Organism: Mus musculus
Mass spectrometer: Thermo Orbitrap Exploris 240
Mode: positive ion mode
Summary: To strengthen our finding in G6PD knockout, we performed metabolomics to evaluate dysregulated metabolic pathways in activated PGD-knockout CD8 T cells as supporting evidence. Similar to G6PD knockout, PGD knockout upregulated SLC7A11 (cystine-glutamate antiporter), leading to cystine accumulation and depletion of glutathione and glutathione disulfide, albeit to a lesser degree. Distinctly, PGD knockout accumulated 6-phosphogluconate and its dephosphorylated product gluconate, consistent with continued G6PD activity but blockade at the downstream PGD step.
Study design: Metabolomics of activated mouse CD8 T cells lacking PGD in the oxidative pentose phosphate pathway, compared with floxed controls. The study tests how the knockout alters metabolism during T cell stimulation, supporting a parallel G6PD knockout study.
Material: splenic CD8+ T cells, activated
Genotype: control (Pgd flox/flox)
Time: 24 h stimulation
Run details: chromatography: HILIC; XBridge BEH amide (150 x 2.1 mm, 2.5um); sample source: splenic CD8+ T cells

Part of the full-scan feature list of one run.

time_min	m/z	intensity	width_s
15.67	702.935	1.7e5	14
15.69	293.955	6.2e5	34
15.69	527.991	5.3e5	16
15.69	627.893	5.1e5	26
15.69	350.990	4.3e5	23
15.69	432.989	4.2e5	24
15.69	292.951	3.5e5	22
15.69	476.962	3.2e5	18
15.69	226.981	2.6e5	17
15.69	400.928	1.4e5	33
15.70	645.938	6.7e5	24
15.70	428.447	4.5e5	25
15.70	709.896	4.5e5	23
15.70	187.002	4.1e5	24
15.70	447.941	4.0e5	26
15.70	350.988	3.9e5	24
15.70	633.957	3.6e5	20
15.70	292.949	2.7e5	24
15.70	650.996	2.4e5	16
15.70	514.983	2.2e5	18
15.70	351.020	1.9e5	23
15.70	892.922	1.6e5	11
15.70	546.985	1.6e5	10
15.70	732.998	1.5e5	10
15.70	596.979	1.5e5	15
15.72	739.418	5.0e5	22
15.72	580.974	4.5e5	17
15.72	481.930	4.5e5	28
15.72	517.992	3.2e5	26
15.72	500.992	3.1e5	23
15.72	903.424	2.8e5	20
15.72	955.905	2.4e5	15
15.72	792.890	2.3e5	26
15.72	360.947	1.8e5	30
15.72	906.918	1.8e5	7
15.72	838.962	1.8e5	15
15.72	516.869	1.5e5	6
15.72	252.953	1.5e5	28
15.73	522.430	7.2e5	26
15.73	878.962	6.7e5	16
15.73	772.998	6.7e5	13
15.73	810.920	6.4e5	26
15.73	809.441	6.1e5	16
15.73	545.890	6.1e5	29
15.73	691.496	6.0e5	14
15.73	861.922	5.9e5	22
15.73	351.016	5.0e5	24
15.73	791.899	4.9e5	21
15.73	433.024	4.6e5	23
15.73	432.922	4.2e5	26
15.73	534.410	4.1e5	26
15.73	870.941	3.1e5	24
15.73	891.945	2.8e5	19
15.73	787.961	2.5e5	19
15.73	374.979	2.4e5	27
15.73	691.997	2.3e5	10
15.73	868.962	2.2e5	21
15.73	444.944	2.1e5	11
15.73	598.992	2.1e5	17
15.73	567.950	2.1e5	17
15.73	600.970	2.0e5	24
15.73	915.405	1.9e5	12
15.73	821.911	1.8e5	7
15.73	499.458	1.6e5	9
15.73	896.002	1.6e5	5
15.73	814.501	1.5e5	10
15.75	650.495	7.4e5	16
15.75	825.981	7.3e5	14
15.75	727.438	7.2e5	22
15.75	227.660	6.2e5	8
15.75	551.940	5.5e5	24
15.75	457.961	4.6e5	30
15.75	616.413	4.2e5	25
15.75	914.904	4.1e5	21
15.75	416.466	3.2e5	19
15.75	950.964	3.2e5	21
15.75	768.940	2.6e5	19
15.75	592.940	2.6e5	18
15.75	908.484	2.4e5	15
15.75	527.937	2.3e5	8
15.75	582.996	2.2e5	18
15.75	628.393	2.0e5	9
15.75	885.883	2.0e5	21
15.75	874.403	2.0e5	23
15.75	584.984	1.9e5	6
15.75	403.983	1.9e5	14
15.75	855.001	1.8e5	13
15.75	497.927	1.8e5	13
15.75	949.486	1.7e5	6
15.75	442.951	1.6e5	27
15.75	646.938	1.4e5	8
15.76	837.961	7.6e5	17
15.76	902.924	5.4e5	18
15.76	785.480	5.0e5	14
15.76	742.969	4.8e5	22
15.76	931.945	4.4e5	16
15.76	418.989	4.0e5	26
15.76	960.966	3.6e5	16
15.76	435.961	3.4e5	23
15.76	172.980	3.1e5	28
